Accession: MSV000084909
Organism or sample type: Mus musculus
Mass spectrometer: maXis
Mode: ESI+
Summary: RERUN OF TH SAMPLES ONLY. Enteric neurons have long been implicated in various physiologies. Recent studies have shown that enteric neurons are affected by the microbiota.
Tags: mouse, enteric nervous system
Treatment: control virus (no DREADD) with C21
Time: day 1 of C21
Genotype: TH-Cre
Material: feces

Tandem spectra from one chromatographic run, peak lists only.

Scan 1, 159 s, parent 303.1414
84.956 41
86.096 74
227.886 44
239.084 57
252.088 41
303.141 1000

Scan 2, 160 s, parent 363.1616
84.078 16
110.072 12
136.073 11
156.074 12
166.062 12
305.155 375
306.159 43
363.161 1000

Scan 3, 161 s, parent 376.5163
84.081 40
110.070 36
116.072 47
200.123 40
223.076 48
261.132 82
272.114 36
277.092 41
294.900 42
319.136 1000
320.141 62

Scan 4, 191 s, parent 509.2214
110.071 80
140.071 59
162.091 56
164.104 68
166.091 55
198.076 65
272.133 53
297.126 56
393.207 149
401.845 53
409.110 53
451.218 399
452.222 120
504.199 62
509.222 1000

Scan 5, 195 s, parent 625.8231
331.952 23
393.972 30
475.999 24
476.994 25
477.988 36
478.988 23
540.008 89
541.005 84
558.020 41
559.025 22
622.029 404
623.031 1000
624.032 167

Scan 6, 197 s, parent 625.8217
331.954 21
393.970 28
413.978 23
455.987 30
475.993 29
476.993 27
477.994 33
478.989 27
540.005 90
541.007 89
542.010 22
558.019 29
559.022 23
622.031 384
623.032 1000
624.034 182

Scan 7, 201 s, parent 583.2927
104.105 25
110.070 29
129.098 30
140.066 29
203.062 21
352.224 25
525.290 149
558.014 30
583.294 1000

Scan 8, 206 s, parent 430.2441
84.078 57
99.044 44
102.090 122
115.039 159
123.115 208
130.084 60
159.065 383
176.094 41
216.123 1000
217.123 105
242.140 72
255.162 53
430.243 147

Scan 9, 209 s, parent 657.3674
86.094 24
120.081 15
129.101 14
173.127 29
201.122 29
494.208 14
622.036 17
657.367 1000

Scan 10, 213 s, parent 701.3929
242.142 18
622.027 22
644.006 101
701.393 1000

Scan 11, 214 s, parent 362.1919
96.042 61
142.063 63
170.058 1000
171.061 153
256.116 54
302.887 53
362.191 90

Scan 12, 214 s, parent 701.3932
84.043 55
102.052 54
173.128 87
579.746 48
644.010 260
701.396 1000

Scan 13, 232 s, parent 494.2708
116.070 41
129.072 38
133.086 48
257.151 34
333.061 33
355.043 43
356.044 36
385.045 43
406.177 36
491.265 98
491.760 55
494.269 1000

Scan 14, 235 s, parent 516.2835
89.058 28
121.100 26
149.012 30
167.084 28
263.119 28
312.084 28
333.065 40
385.050 33
395.177 31
513.278 39
513.773 32
516.283 1000

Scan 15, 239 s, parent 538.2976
148.003 320
398.925 87
502.262 117
520.262 84
538.302 1000

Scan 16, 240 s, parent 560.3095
449.041 49
557.299 70
560.309 1000

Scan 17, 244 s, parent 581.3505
72.081 61
395.036 58
483.390 50
579.332 53
581.350 1000

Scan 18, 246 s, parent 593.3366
343.165 1000
344.170 590
345.176 152
466.233 95
467.241 55
468.248 197
469.253 103
470.263 68
591.317 123
593.333 289

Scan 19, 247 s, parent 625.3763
393.970 28
455.988 22
475.992 28
477.989 39
540.006 120
541.009 28
558.017 34
622.029 1000
623.032 233
625.377 21

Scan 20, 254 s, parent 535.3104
80.949 40
229.055 32
262.921 27
491.284 25
532.302 27
533.300 35
535.308 1000

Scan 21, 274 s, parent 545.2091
355.265 47
358.989 28
393.202 33
409.183 42
411.223 140
428.206 44
429.233 124
447.241 72
448.248 28
465.261 40
491.188 40
509.191 30
527.199 173
528.205 52
543.329 1000

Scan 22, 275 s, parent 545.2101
79.054 26
140.066 33
188.916 26
429.233 49
429.297 110
430.247 31
447.240 52
475.566 26
525.307 63
527.200 48
543.329 1000

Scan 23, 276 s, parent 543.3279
185.090 47
291.173 61
355.265 63
411.295 56
429.235 72
429.300 197
451.108 51
491.178 59
509.183 62
527.196 72
541.318 109
543.326 1000

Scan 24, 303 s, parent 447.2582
137.044 111
139.106 30
157.073 28
293.207 27
351.045 28
389.250 217
390.255 40
447.255 1000

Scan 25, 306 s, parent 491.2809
119.082 32
433.274 232
447.234 30
463.236 60
464.238 40
491.284 1000

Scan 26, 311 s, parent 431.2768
221.124 18
265.116 18
429.249 51
431.276 1000

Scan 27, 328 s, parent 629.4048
495.280 61
514.964 57
605.296 286
606.295 62
622.024 64
629.401 1000

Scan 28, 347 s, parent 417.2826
91.052 15
105.068 12
107.084 38
119.084 478
120.088 43
133.065 12
135.080 52
417.282 1000

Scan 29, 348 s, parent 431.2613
119.084 12
301.123 7
369.195 6
373.256 134
374.261 32
374.330 5
375.267 7
431.261 1000

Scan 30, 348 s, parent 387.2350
211.061 34
234.974 27
292.919 25
294.896 36
329.229 104
387.234 1000

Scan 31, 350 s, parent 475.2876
417.282 184
418.284 42
419.287 7
475.287 1000

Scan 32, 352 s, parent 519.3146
461.307 151
462.311 47
463.311 5
517.282 5
519.314 1000

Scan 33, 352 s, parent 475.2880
417.283 147
418.282 43
475.287 1000

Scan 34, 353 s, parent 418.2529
89.058 110
119.085 120
121.102 101
161.128 99
220.931 124
337.114 256
338.116 173
355.125 192
373.135 277
391.142 625
392.149 171
393.144 106
409.154 294
410.154 164
418.250 1000

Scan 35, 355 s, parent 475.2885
133.102 53
149.094 57
177.159 92
188.916 55
201.164 55
215.140 66
346.918 67
355.117 56
373.135 56
391.147 116
395.227 81
417.283 281
418.286 74
431.252 170
473.361 162
475.289 1000

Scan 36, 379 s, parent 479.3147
84.960 31
349.170 31
371.137 33
387.151 40
405.161 104
406.178 34
407.158 34
423.174 39
427.166 44
479.312 1000

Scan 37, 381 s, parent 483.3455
149.129 47
162.919 51
235.125 40
353.126 55
424.177 44
443.180 51
461.187 123
480.310 117
481.328 286
483.345 1000

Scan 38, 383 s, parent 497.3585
95.085 36
111.084 38
163.145 46
263.198 37
495.306 163
497.359 1000

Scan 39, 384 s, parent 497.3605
107.085 103
135.115 55
163.144 48
201.159 49
207.173 49
263.201 52
303.231 47
495.311 187
497.358 1000

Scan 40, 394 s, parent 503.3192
445.313 120
446.317 30
501.292 15
503.319 1000

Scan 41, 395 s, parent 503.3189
109.098 6
445.314 130
446.312 37
447.320 6
465.340 7
501.294 19
503.319 1000

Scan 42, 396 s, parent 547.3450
489.341 131
545.325 13
547.345 1000

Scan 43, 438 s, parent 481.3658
121.099 91
123.114 67
139.111 62
163.147 60
175.146 93
189.162 146
203.179 90
207.172 58
215.178 74
227.183 52
233.189 66
247.208 69
255.209 50
269.231 60
423.363 107
424.365 72
441.369 81
481.366 1000

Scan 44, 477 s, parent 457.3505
331.217 41
457.350 1000

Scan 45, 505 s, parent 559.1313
358.079 16
559.131 1000

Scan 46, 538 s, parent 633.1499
132.986 15
184.888 15
242.844 18
355.067 31
357.066 15
633.150 1000

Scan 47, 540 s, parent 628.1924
73.045 197
223.065 439
224.063 189
225.043 250
281.051 453
285.008 432
299.067 345
355.068 1000
356.070 559
357.068 188
359.026 229
371.102 502
625.038 347

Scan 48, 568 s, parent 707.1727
80.947 16
90.976 14
284.814 24
355.072 15
357.054 24
707.168 1000

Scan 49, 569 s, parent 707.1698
184.883 7
223.062 6
225.058 8
267.001 6
281.048 9
301.055 8
355.070 12
356.069 10
357.063 31
360.030 7
361.025 8
411.191 6
707.169 1000

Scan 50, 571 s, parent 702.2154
167.056 157
184.891 245
216.925 212
223.062 530
266.994 266
281.047 252
282.051 218
285.011 297
299.063 445
300.068 210
341.020 266
355.070 1000
356.068 627
357.067 305
359.035 377
360.031 250
371.096 379
429.089 497

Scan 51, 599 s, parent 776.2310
107.971 171
223.064 400
281.051 308
284.818 232
285.008 356
286.009 179
297.081 178
299.062 315
355.068 1000
356.074 517
357.068 209
358.070 195
359.022 184
371.102 354
372.101 237
373.094 261
429.091 297
431.085 205

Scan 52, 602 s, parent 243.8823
74.936 54
107.057 71
115.963 125
116.971 103
117.962 85
117.979 54
124.086 1000
126.965 60
133.973 125
148.088 181
165.111 83
185.083 62
192.876 134
202.868 98
210.884 145
220.867 57
228.892 136
230.878 94

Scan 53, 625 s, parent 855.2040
73.046 51
223.061 90
281.050 72
285.008 69
299.060 115
301.059 54
341.016 51
355.068 216
356.071 147
357.065 159
359.032 106
360.030 69
361.026 91
371.096 100
373.100 51
431.090 83
432.084 52
855.209 1000

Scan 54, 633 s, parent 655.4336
209.079 21
228.142 18
239.094 18
255.136 33
417.233 23
419.249 21
443.295 31
445.272 241
446.281 78
460.207 19
460.294 783
461.299 346
462.304 34
478.309 26
652.556 17
653.299 17
653.380 23
655.433 1000

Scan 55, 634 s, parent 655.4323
117.958 59
123.041 47
162.012 38
190.899 61
265.102 57
267.114 49
322.974 43
411.193 38
417.241 44
443.295 44
445.274 168
446.276 68
460.294 567
461.298 274
462.302 97
653.593 51
655.433 1000

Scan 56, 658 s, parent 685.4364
80.946 73
211.096 68
237.103 56
243.059 69
283.114 56
323.147 59
329.158 56
351.179 58
647.006 55
683.555 72
683.630 68
685.435 1000

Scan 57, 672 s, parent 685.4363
181.085 7
685.436 1000

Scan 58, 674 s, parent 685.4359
685.436 1000

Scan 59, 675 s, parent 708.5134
76.995 56
90.977 82
175.031 75
193.083 62
200.948 59
216.922 79
226.950 54
383.140 69
439.206 161
495.265 899
496.269 421
551.329 1000
552.333 430
607.388 766
608.396 396
663.453 755
664.458 316
665.460 109
